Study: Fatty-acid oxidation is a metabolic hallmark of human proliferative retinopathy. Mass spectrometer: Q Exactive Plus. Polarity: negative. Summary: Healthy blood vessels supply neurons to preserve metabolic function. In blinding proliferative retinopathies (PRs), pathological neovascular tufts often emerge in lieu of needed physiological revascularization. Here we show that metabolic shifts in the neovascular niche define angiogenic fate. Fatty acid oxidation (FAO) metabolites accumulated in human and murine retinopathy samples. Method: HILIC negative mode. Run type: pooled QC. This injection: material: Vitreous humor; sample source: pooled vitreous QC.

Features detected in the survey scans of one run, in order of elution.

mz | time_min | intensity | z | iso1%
131.083 | 3.42 | 4.8e5 | - | -
118.051 | 3.42 | 1.5e6 | - | -
263.107 | 3.42 | 2.1e5 | - | -
216.031 | 3.43 | 2.4e5 | - | -
188.003 | 3.43 | 3.3e5 | - | -
286.105 | 3.43 | 3.3e5 | - | -
220.065 | 3.43 | 1.9e5 | - | -
166.018 | 3.44 | 9.1e5 | - | -
497.313 | 3.44 | 3.1e5 | - | -
209.074 | 3.44 | 2.8e5 | - | -
527.323 | 3.44 | 1.9e5 | - | -
440.998 | 3.44 | 1.9e5 | - | -
451.307 | 3.44 | 1.8e5 | - | -
414.255 | 3.44 | 3.0e5 | - | -
442.271 | 3.44 | 2.1e5 | - | -
553.339 | 3.44 | 1.9e5 | - | -
475.307 | 3.45 | 2.0e5 | - | -
287.098 | 3.45 | 1.9e5 | - | -
212.065 | 3.45 | 3.6e5 | - | -
719.087 | 3.46 | 3.8e5 | - | -
638.086 | 3.46 | 2.3e5 | - | -
140.998 | 3.46 | 2.2e5 | - | -
659.064 | 3.46 | 1.9e5 | - | -
495.056 | 3.47 | 5.4e5 | - | -
295.053 | 3.47 | 3.6e5 | - | -
201.113 | 3.47 | 1.9e5 | - | -
555.079 | 3.48 | 1.3e6 | - | -
331.050 | 3.48 | 1.1e6 | 1 | 8
413.054 | 3.48 | 9.5e5 | 1 | 8
167.044 | 3.48 | 8.6e5 | - | -
286.103 | 3.48 | 6.1e5 | - | -
392.075 | 3.48 | 4.2e5 | - | -
691.388 | 3.48 | 3.7e5 | - | -
109.041 | 3.48 | 3.6e5 | - | -
212.064 | 3.48 | 3.3e5 | - | -
554.372 | 3.48 | 2.6e5 | - | -
214.079 | 3.48 | 2.5e5 | - | -
486.316 | 3.48 | 2.5e5 | - | -
450.323 | 3.48 | 1.8e5 | - | -
194.989 | 3.48 | 1.8e5 | - | -
